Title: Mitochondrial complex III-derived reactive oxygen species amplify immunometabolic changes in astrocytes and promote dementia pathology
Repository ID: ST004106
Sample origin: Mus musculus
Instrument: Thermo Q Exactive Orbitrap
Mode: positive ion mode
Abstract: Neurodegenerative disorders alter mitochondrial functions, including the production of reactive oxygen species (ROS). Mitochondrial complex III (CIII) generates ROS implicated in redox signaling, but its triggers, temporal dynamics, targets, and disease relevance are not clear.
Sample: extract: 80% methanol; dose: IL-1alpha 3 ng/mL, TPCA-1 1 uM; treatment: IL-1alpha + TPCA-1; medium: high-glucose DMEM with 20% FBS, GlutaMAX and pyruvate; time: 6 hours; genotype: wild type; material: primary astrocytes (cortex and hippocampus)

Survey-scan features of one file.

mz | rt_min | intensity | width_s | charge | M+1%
290.134 | 13.06 | 4.2e4 | 17 | - | -
204.123 | 13.06 | 3.7e4 | 39 | - | -
140.082 | 13.06 | 3.6e4 | 67 | - | -
220.118 | 13.06 | 3.6e4 | 36 | - | -
219.097 | 13.06 | 3.2e4 | 12 | - | -
709.790 | 13.06 | 3.2e4 | 11 | - | -
529.986 | 13.08 | 2.4e5 | 6 | - | -
296.097 | 13.08 | 1.7e5 | 15 | - | -
176.139 | 13.08 | 6.5e4 | 33 | - | -
693.010 | 13.08 | 5.4e4 | 11 | - | -
567.968 | 13.08 | 3.8e4 | 32 | - | -
120.090 | 13.08 | 3.6e4 | 105 | - | -
747.906 | 13.10 | 2.3e5 | 30 | 1 | 28
207.124 | 13.10 | 3.5e4 | 48 | - | -
296.001 | 13.12 | 5.5e4 | 13 | - | -
408.106 | 13.12 | 5.4e4 | 12 | - | -
943.860 | 13.12 | 5.1e4 | 28 | - | -
845.872 | 13.12 | 4.1e4 | 31 | - | -
703.954 | 13.12 | 3.5e4 | 12 | - | -
823.901 | 13.14 | 1.8e5 | 24 | 1 | 28
353.118 | 13.14 | 1.3e5 | 12 | - | -
787.666 | 13.14 | 4.9e4 | 23 | - | -
258.045 | 13.14 | 4.2e4 | 9 | - | -
663.993 | 13.14 | 4.0e4 | 7 | - | -
470.143 | 13.16 | 7.0e4 | 24 | - | -
250.092 | 13.16 | 3.9e4 | 18 | - | -
159.113 | 13.16 | 3.4e4 | 11 | - | -
605.979 | 13.18 | 1.4e5 | 20 | - | -
545.957 | 13.18 | 4.8e4 | 21 | - | -
164.067 | 13.18 | 3.8e4 | 27 | - | -
380.166 | 13.18 | 3.1e4 | 16 | - | -
166.051 | 13.20 | 2.5e5 | 32 | 1 | 12
183.061 | 13.20 | 2.4e5 | 25 | - | -
589.991 | 13.20 | 2.3e5 | 16 | 1 | 27
631.019 | 13.20 | 1.7e5 | 15 | 1 | 33
551.951 | 13.20 | 1.3e5 | 18 | - | -
124.024 | 13.20 | 1.1e5 | 28 | - | -
207.078 | 13.20 | 1.0e5 | 40 | - | -
199.180 | 13.20 | 6.0e4 | 145 | - | -
181.028 | 13.20 | 5.4e4 | 21 | - | -
828.255 | 13.20 | 4.4e4 | 15 | - | -
706.536 | 13.20 | 4.3e4 | 26 | - | -
264.028 | 13.20 | 4.2e4 | 30 | - | -
155.118 | 13.20 | 4.1e4 | 65 | - | -
645.957 | 13.20 | 3.7e4 | 10 | - | -
136.056 | 13.20 | 3.5e4 | 20 | - | -
222.055 | 13.20 | 3.5e4 | 18 | - | -
202.056 | 13.20 | 3.4e4 | 26 | - | -
194.084 | 13.22 | 3.6e5 | 43 | 1 | 15
225.072 | 13.22 | 2.6e5 | 27 | 1 | 13
203.006 | 13.22 | 1.7e5 | 21 | - | -
589.008 | 13.22 | 1.5e5 | 12 | - | -
788.614 | 13.22 | 1.3e5 | 28 | 1 | 53
301.152 | 13.22 | 1.3e5 | 15 | - | -
732.552 | 13.22 | 1.2e5 | 23 | 1 | 47
813.682 | 13.22 | 1.2e5 | 23 | 1 | 52
731.604 | 13.22 | 1.1e5 | 25 | - | -
326.107 | 13.22 | 1.0e5 | 11 | - | -
366.096 | 13.22 | 9.4e4 | 12 | - | -
649.928 | 13.22 | 8.6e4 | 26 | 1 | 26
608.003 | 13.22 | 8.4e4 | 15 | 1 | 33
333.057 | 13.22 | 8.4e4 | 20 | - | -
668.974 | 13.22 | 8.3e4 | 13 | - | -
710.076 | 13.22 | 7.8e4 | 8 | - | -
710.219 | 13.22 | 5.0e4 | 16 | - | -
97.027 | 13.22 | 4.9e4 | 11 | - | -
270.147 | 13.22 | 3.9e4 | 20 | - | -
191.066 | 13.22 | 3.6e4 | 7 | - | -
360.139 | 13.22 | 3.4e4 | 12 | - | -
774.598 | 13.22 | 3.3e4 | 12 | - | -
202.180 | 13.24 | 3.5e5 | 414 | - | -
734.568 | 13.24 | 2.8e5 | 25 | 1 | 51
703.573 | 13.24 | 1.5e5 | 25 | - | -
786.599 | 13.24 | 1.0e5 | 26 | 1 | 58
291.118 | 13.24 | 9.7e4 | 13 | - | -
782.567 | 13.24 | 8.1e4 | 27 | 1 | 60
808.583 | 13.24 | 7.8e4 | 27 | 1 | 65
237.196 | 13.24 | 7.6e4 | 368 | - | -
276.118 | 13.24 | 7.0e4 | 21 | - | -
262.050 | 13.24 | 5.8e4 | 15 | - | -
759.635 | 13.24 | 5.5e4 | 22 | - | -
351.068 | 13.24 | 5.3e4 | 23 | - | -
170.092 | 13.24 | 4.9e4 | 41 | - | -
224.087 | 13.24 | 4.6e4 | 25 | - | -
644.975 | 13.24 | 4.6e4 | 16 | - | -
373.321 | 13.24 | 4.4e4 | 226 | - | -
127.050 | 13.24 | 4.2e4 | 273 | - | -
913.006 | 13.24 | 3.8e4 | 9 | - | -
746.567 | 13.24 | 3.6e4 | 23 | - | -
185.059 | 13.24 | 3.3e4 | 49 | - | -
318.129 | 13.24 | 3.2e4 | 10 | - | -
239.138 | 13.26 | 2.3e5 | 202 | 1 | 16
810.598 | 13.26 | 1.7e5 | 25 | 1 | 67
348.070 | 13.26 | 1.1e5 | 15 | - | -
398.068 | 13.26 | 1.1e5 | 11 | - | -
709.933 | 13.26 | 5.7e4 | 24 | - | -
758.568 | 13.26 | 5.2e4 | 30 | - | -
241.154 | 13.26 | 5.2e4 | 187 | - | -
284.079 | 13.26 | 4.8e4 | 20 | - | -
375.223 | 13.26 | 4.7e4 | 13 | - | -
